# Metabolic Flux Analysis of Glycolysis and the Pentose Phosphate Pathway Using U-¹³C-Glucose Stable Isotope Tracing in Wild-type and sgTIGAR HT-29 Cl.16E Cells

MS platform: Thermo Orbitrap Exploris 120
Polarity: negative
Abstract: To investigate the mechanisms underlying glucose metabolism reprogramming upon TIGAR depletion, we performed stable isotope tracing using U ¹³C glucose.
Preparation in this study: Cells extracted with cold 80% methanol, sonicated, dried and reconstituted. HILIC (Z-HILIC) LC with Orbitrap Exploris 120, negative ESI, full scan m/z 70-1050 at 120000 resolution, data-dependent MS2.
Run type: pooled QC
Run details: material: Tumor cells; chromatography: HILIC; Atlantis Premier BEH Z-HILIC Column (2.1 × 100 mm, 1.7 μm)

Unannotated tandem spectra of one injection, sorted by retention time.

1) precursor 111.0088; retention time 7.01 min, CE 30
peaks = [(111.0090, 100), (67.0190, 50)]

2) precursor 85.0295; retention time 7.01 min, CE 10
peaks = [(85.0296, 100), (71.0446, 17), (58.0863, 18)]

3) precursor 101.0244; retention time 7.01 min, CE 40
peaks = [(101.0247, 100), (59.0139, 84)]

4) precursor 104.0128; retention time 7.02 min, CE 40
peaks = [(104.0128, 100), (88.1771, 7), (77.1964, 7)]

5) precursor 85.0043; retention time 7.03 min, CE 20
peaks = [(51.7141, 100)]

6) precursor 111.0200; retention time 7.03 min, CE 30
peaks = [(111.0202, 100), (67.0190, 50)]

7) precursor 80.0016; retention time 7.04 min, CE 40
peaks = [(80.0016, 100), (59.8519, 3), (56.3638, 2)]

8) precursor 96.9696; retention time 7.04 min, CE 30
peaks = [(96.9698, 64), (78.9591, 100)]

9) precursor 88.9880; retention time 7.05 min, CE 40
peaks = [(88.9878, 100), (69.9882, 33), (60.9932, 91)]

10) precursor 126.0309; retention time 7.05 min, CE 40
peaks = [(126.0306, 100), (113.6805, 20), (90.1931, 19), (68.2890, 21), (65.4932, 21), (55.0302, 27), (51.4569, 19)]

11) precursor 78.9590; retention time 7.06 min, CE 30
peaks = [(78.9590, 100), (61.7951, 2), (60.5261, 2), (59.9754, 2)]

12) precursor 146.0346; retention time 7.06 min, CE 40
peaks = [(146.0363, 25), (119.0240, 10), (118.0161, 7), (95.1240, 3), (93.0203, 4), (92.0125, 4), (90.0098, 3), (66.0099, 35), (63.9928, 3), (61.9884, 100)]

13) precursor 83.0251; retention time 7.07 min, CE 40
peaks = [(83.0252, 100), (56.8834, 6), (52.0178, 5), (51.1792, 6)]

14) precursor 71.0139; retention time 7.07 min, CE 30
peaks = [(71.0140, 100), (68.2299, 25)]

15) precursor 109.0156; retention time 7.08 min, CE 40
peaks = [(109.0157, 100), (97.8819, 8), (83.0081, 6), (67.0302, 15)]

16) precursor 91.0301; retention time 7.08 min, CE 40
peaks = [(91.0302, 100), (87.8530, 5), (50.0037, 27)]

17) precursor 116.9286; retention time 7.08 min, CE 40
peaks = [(100.9259, 57), (91.0307, 14), (90.0097, 89), (74.0248, 100), (68.0787, 12), (66.0098, 23)]

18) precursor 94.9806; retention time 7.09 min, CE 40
peaks = [(94.9808, 73), (76.9702, 100), (68.0144, 11), (57.9065, 6)]

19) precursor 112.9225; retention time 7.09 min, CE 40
peaks = [(112.9226, 9), (68.9958, 100)]

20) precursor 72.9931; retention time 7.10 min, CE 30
peaks = [(73.0295, 100), (72.9931, 36)]

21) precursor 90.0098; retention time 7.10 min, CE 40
peaks = [(90.0098, 100), (53.5721, 6)]

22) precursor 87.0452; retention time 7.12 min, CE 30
peaks = [(87.0452, 100), (65.9731, 30), (58.8974, 34)]

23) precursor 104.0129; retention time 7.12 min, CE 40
peaks = [(104.0128, 100), (102.2097, 6)]

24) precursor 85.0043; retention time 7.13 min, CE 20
peaks = [(59.7664, 100)]

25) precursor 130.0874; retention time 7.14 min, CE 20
peaks = [(130.0874, 100), (130.0516, 3), (130.0409, 5), (130.0293, 3)]

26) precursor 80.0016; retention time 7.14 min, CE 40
peaks = [(80.0016, 100), (69.4680, 2), (55.4062, 3)]

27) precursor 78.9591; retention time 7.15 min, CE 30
peaks = [(79.0177, 3), (78.9592, 100), (78.9190, 18)]

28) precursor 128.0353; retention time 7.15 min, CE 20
peaks = [(128.0355, 100), (99.9940, 5), (54.0675, 3)]

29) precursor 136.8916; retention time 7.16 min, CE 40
peaks = [(136.8919, 100), (93.0349, 5), (78.9593, 9)]

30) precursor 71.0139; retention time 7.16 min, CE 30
peaks = [(71.0139, 100), (65.7792, 16)]

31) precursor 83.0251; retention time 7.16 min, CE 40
peaks = [(83.0252, 100), (68.0021, 4), (53.8525, 4)]

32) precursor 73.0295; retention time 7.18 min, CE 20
peaks = [(58.3595, 100)]

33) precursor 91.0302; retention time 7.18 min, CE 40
peaks = [(91.0303, 100), (81.7986, 6), (80.0197, 5), (50.0037, 32)]

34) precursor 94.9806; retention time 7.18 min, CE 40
peaks = [(94.9807, 66), (88.6111, 6), (76.9701, 100)]

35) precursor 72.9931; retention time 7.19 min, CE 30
peaks = [(73.0295, 100), (72.9932, 35)]

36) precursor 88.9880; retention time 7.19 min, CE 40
peaks = [(88.9881, 90), (70.2645, 32), (60.9930, 100), (57.1083, 35)]

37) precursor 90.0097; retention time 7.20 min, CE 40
peaks = [(90.0097, 100)]

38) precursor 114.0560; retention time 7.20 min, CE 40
peaks = [(114.0562, 100), (64.8748, 3), (55.0109, 3)]

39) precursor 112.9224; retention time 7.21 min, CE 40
peaks = [(112.9229, 10), (68.9958, 100)]

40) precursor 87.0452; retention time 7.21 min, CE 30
peaks = [(87.0455, 100), (75.4278, 46), (67.8356, 40), (62.7511, 41), (59.1144, 40)]

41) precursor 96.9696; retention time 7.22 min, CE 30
peaks = [(96.9696, 71), (78.9591, 100), (70.9800, 2), (68.9417, 2)]

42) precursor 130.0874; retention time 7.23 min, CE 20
peaks = [(130.0874, 100), (59.9997, 2)]

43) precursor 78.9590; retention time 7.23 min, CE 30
peaks = [(78.9592, 100), (75.4256, 3)]

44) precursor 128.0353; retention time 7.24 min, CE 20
peaks = [(128.0354, 100), (106.3876, 2), (99.9941, 6), (55.7285, 2)]

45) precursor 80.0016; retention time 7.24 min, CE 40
peaks = [(80.0016, 100), (77.8030, 3), (77.7770, 2)]

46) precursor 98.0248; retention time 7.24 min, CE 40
peaks = [(98.0250, 100), (78.9623, 9), (55.8258, 9)]

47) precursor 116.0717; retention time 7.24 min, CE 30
peaks = [(116.0717, 100), (99.9260, 10)]

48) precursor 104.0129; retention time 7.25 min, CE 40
peaks = [(104.0130, 100), (67.3085, 6), (51.7448, 7)]

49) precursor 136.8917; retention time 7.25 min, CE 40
peaks = [(136.8920, 100), (108.1145, 4), (93.0462, 6), (93.0351, 5), (78.9594, 6)]

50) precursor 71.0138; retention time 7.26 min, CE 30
peaks = [(71.0140, 100), (67.1110, 22)]

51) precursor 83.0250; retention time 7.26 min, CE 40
peaks = [(83.0252, 100), (66.6973, 5), (57.1213, 5), (55.8417, 5), (52.8897, 4)]
